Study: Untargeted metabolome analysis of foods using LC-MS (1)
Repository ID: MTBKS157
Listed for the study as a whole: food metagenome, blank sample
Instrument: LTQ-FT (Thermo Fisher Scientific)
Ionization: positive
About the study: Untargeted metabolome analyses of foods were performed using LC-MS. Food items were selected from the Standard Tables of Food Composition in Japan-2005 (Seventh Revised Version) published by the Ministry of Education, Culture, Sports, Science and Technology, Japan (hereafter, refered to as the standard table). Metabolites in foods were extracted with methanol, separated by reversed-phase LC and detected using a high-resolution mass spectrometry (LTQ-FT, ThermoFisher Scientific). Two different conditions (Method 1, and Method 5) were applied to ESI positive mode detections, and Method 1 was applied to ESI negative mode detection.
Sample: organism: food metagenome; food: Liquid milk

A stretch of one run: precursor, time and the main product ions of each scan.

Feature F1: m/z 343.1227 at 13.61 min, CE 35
- top [>70%]: 324.8815
- mid [10-30%]: 162.9229
- low [<10%]: 180.8040

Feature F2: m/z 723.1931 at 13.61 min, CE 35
- top [>70%]: 381.0834
- mid [10-30%]: 561.0331
- low [<10%]: 281.3031 305.2239

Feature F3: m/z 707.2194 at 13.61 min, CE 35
- top [>70%]: 365.1541

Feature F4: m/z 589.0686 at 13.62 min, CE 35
- top [>70%]: 397.0543
- high [30-70%]: 336.9123
- mid [10-30%]: 277.0926 571.1310
- low [<10%]: 331.0541 427.0676 529.0822 318.9965 379.0515 553.1118 349.0369 469.1942

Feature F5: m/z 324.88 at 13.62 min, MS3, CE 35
- top [>70%]: 162.7404
- mid [10-30%]: 306.7876

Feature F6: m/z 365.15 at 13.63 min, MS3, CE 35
- top [>70%]: 305.1925 347.2134
- mid [10-30%]: 203.0523
- low [<10%]: 117.2281 184.9574

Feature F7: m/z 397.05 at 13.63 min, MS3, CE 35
- top [>70%]: 336.9199
- high [30-70%]: 330.9815
- mid [10-30%]: 277.0445 348.9852 319.1265 379.0721
- low [<10%]: 288.7104 307.0035 271.0231 186.7174

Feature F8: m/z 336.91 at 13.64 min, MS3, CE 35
- top [>70%]: 277.0556

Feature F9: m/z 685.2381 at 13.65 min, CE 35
- top [>70%]: 666.9245
- high [30-70%]: 342.9096
- mid [10-30%]: 486.9868 325.1637 640.9974 492.9329 292.1089
- low [<10%]: 495.0641 558.1932 668.7577 595.1428 613.0599 223.7806 451.1524 430.3771 358.4186

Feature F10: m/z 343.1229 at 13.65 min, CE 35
- top [>70%]: 324.9590
- mid [10-30%]: 162.8925
- low [<10%]: 324.3142 323.1176

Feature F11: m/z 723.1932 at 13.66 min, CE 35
- top [>70%]: 381.2036
- low [<10%]: 624.7097 705.2849

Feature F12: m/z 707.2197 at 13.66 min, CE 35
- top [>70%]: 365.1761

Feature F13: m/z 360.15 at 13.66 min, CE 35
- top [>70%]: 342.9367
- low [<10%]: 186.0630 324.8854 345.0634

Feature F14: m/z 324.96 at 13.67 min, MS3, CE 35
- top [>70%]: 163.0340
- high [30-70%]: 307.0384
- mid [10-30%]: 144.9156 262.7408 270.7303
- low [<10%]: 237.0263 286.1748 288.7407

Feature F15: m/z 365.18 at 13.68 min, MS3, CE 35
- top [>70%]: 305.1240
- high [30-70%]: 347.1888
- mid [10-30%]: 203.0965 245.0644
- low [<10%]: 185.1708 329.1635 346.5420

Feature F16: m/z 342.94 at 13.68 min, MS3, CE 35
- top [>70%]: 324.6913
- high [30-70%]: 317.0923

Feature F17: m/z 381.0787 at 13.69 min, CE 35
- top [>70%]: 362.9885 371.2725
- high [30-70%]: 345.0531
- mid [10-30%]: 343.2207
- low [<10%]: 360.8385

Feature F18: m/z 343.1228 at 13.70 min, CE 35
- top [>70%]: 324.8578
- low [<10%]: 162.9486 306.2612 306.9520

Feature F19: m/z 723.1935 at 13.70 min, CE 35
- top [>70%]: 381.1528
- mid [10-30%]: 625.4528 226.1262 549.5207
- low [<10%]: 663.7109 531.2485 491.9117 649.3299

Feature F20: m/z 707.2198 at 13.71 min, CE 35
- top [>70%]: 365.2049

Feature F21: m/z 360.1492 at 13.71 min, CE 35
- top [>70%]: 342.9280
- low [<10%]: 324.7007 186.0412

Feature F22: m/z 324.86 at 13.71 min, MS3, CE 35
- top [>70%]: 162.8818

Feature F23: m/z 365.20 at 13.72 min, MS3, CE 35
- top [>70%]: 305.1927 347.2632
- mid [10-30%]: 203.0066
- low [<10%]: 245.1637 335.2503 317.2283

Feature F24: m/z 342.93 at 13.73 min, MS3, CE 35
- top [>70%]: 325.1242 96.1415

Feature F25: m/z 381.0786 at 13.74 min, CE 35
- top [>70%]: 338.0984 320.7335 337.0400
- high [30-70%]: 138.1246 344.3926 363.0261

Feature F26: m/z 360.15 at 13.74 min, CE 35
- top [>70%]: 342.9747
- low [<10%]: 324.8674 180.9404

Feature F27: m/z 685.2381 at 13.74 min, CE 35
- top [>70%]: 493.9427
- high [30-70%]: 667.7776
- mid [10-30%]: 343.0940 587.4139
- low [<10%]: 396.4175 580.3907 579.3608 344.0577 374.9969 641.8976 488.0871 506.0466 435.1135 324.8948 586.4418 570.7119

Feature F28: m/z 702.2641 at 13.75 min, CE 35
- top [>70%]: 582.0956 603.8280
- high [30-70%]: 683.9794 305.3209 381.2393

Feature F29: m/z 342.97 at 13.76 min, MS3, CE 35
- top [>70%]: 325.1016
- mid [10-30%]: 163.1051

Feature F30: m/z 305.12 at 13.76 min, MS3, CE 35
- top [>70%]: 245.1307
- low [<10%]: 185.3093 275.1483

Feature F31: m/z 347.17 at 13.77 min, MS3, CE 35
- top [>70%]: 317.2303
- high [30-70%]: 185.0131 329.2219
- mid [10-30%]: 203.1018
- low [<10%]: 318.7273 215.3478 241.0735 300.9855 257.0970 259.1169

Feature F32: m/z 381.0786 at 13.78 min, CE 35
- top [>70%]: 321.1909
- high [30-70%]: 337.1692 252.0559

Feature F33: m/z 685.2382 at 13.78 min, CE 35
- top [>70%]: 493.8974
- high [30-70%]: 566.2557 431.0230 344.0394 587.9770 396.1165
- mid [10-30%]: 544.0111 365.1375 486.7985 224.9358 641.8922 434.9355 324.3448 631.9337 342.7233 668.1416 504.4897
- low [<10%]: 323.0857 506.1165 374.8762 623.4138

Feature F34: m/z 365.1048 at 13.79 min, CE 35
- top [>70%]: 305.1939
- high [30-70%]: 347.1360
- mid [10-30%]: 203.0745
- low [<10%]: 184.9500 245.0988 335.0859

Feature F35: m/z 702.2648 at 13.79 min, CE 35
- top [>70%]: 645.8857 537.1042 471.4296
- high [30-70%]: 667.0809

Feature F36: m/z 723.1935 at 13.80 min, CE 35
- top [>70%]: 381.1837
- high [30-70%]: 382.1893 626.0152
- mid [10-30%]: 567.2543 695.0912 531.7219 526.5255
- low [<10%]: 365.4182

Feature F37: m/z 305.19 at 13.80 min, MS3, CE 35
- top [>70%]: 245.0449
- low [<10%]: 184.9773 275.0534 143.0374 287.1764

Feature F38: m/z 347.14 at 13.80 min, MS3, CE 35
- top [>70%]: 203.0054 317.1948
- high [30-70%]: 184.9465
- mid [10-30%]: 319.2081 329.0183 330.2100 256.8745
- low [<10%]: 301.2523 225.8710 298.9222 275.0310

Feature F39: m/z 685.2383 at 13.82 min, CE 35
- top [>70%]: 493.8287
- mid [10-30%]: 650.0486 667.3551 342.7412 325.0789 434.8774 343.9007 487.0598 668.0986 267.8749
- low [<10%]: 325.9792 648.9222 470.0294

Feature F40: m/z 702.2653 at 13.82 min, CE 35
- top [>70%]: 684.6675 397.9758

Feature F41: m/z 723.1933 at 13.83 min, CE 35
- top [>70%]: 675.3099 382.1612 626.2924
- high [30-70%]: 625.3956 532.0976 381.1174
- mid [10-30%]: 705.1492
- low [<10%]: 394.1450 715.5601 566.9365

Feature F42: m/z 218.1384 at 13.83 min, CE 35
- top [>70%]: 159.0184
- high [30-70%]: 84.8832
- low [<10%]: 144.1329

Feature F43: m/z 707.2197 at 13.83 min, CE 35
- top [>70%]: 365.2207 366.2482
- low [<10%]: 536.2513 648.8154

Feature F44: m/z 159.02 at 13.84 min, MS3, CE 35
- top [>70%]: 84.8617

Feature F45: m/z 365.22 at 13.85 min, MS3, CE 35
- top [>70%]: 305.1141 347.2170
- high [30-70%]: 348.1188 306.2233
- mid [10-30%]: 316.9957
- low [<10%]: 185.2646 203.7833 335.2624

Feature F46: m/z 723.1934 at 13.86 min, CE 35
- top [>70%]: 381.0585
- high [30-70%]: 382.2452 626.0436 552.8206 675.4640 412.9284 565.6459 588.4822
- mid [10-30%]: 349.4128 386.3902 664.9860 642.6198
- low [<10%]: 641.2236 463.2346 543.8049

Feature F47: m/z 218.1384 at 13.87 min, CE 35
- top [>70%]: 158.9944
- high [30-70%]: 84.9113
- low [<10%]: 144.1213

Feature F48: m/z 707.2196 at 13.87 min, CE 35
- top [>70%]: 365.1678
- high [30-70%]: 366.2910

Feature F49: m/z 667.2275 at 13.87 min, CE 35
- top [>70%]: 325.0165
- high [30-70%]: 648.7664 486.7471 343.1866 649.4915 486.0173 613.2820 569.2829 546.8538
- mid [10-30%]: 505.1693 525.2370 307.0025 384.1050 533.1553

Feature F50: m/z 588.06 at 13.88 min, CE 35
- top [>70%]: 544.1124
- high [30-70%]: 395.0186 569.9261
- mid [10-30%]: 467.9366 540.1660 395.9545 571.0211 335.9589 397.9921
- low [<10%]: 527.5788 425.2124 534.4540 335.2743 317.7030 198.1196 290.2533 244.0057 228.1144 226.0002 526.0314 343.2510 275.1533

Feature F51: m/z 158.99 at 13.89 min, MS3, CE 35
- top [>70%]: 84.8645

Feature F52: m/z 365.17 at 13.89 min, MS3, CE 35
- top [>70%]: 305.1129 347.0421
- high [30-70%]: 348.1518
- mid [10-30%]: 306.2919 245.1180 185.0387
- low [<10%]: 203.0583 186.0380 201.1310

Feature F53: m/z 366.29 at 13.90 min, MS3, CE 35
- top [>70%]: 306.2280
- high [30-70%]: 348.2613
- mid [10-30%]: 185.9420
- low [<10%]: 203.0846 245.5253 305.1159 203.9076 288.2148

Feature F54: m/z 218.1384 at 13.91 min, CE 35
- top [>70%]: 158.9459
- high [30-70%]: 84.9279
- low [<10%]: 144.0322

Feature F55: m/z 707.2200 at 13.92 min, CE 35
- top [>70%]: 365.1597
- high [30-70%]: 366.2785
- low [<10%]: 536.5110

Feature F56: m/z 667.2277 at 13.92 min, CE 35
- top [>70%]: 648.7919 486.9209
- high [30-70%]: 325.0230 505.1283 364.9017
- mid [10-30%]: 415.8710 631.3184 494.8130 621.0971 620.1169 504.3217 475.0317
- low [<10%]: 343.2891 365.9102 618.3215 606.1898

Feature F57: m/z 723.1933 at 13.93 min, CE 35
- top [>70%]: 383.3337
- high [30-70%]: 532.9458 627.1591
- mid [10-30%]: 663.4509 413.3154 304.2837

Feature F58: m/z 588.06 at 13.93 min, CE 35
- top [>70%]: 544.1176
- high [30-70%]: 396.2678
- mid [10-30%]: 334.8298 336.3170 380.4354
- low [<10%]: 310.0919 528.1288 468.1279 301.8762 527.2444 569.9665 569.3270 327.1831 493.9532 267.9078 551.9474 324.8594 276.0786 425.8661 529.1893 329.9475 366.1428

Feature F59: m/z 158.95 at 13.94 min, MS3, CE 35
- top [>70%]: 84.9015

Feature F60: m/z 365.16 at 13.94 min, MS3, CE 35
- top [>70%]: 305.1293
- high [30-70%]: 347.1597 348.2194
- mid [10-30%]: 306.2454 203.0754 204.1860
- low [<10%]: 274.8078

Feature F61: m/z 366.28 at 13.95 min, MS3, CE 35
- top [>70%]: 348.2465 306.2504
- high [30-70%]: 305.2724
- mid [10-30%]: 204.1301 318.0709
- low [<10%]: 336.5493 202.9200

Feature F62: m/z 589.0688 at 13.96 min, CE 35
- top [>70%]: 397.0284
- high [30-70%]: 336.9076
- mid [10-30%]: 277.0688 331.0516 571.0154
- low [<10%]: 427.2574 348.9825 379.0096 468.7282 529.1329 553.1085 306.8870 535.0865 288.9119 319.0091

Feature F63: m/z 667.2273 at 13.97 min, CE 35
- top [>70%]: 649.0202
- high [30-70%]: 469.0008 366.3041 468.3174
- mid [10-30%]: 487.1562 569.2519 367.1253 504.7990 486.5149 342.9974
- low [<10%]: 272.2604
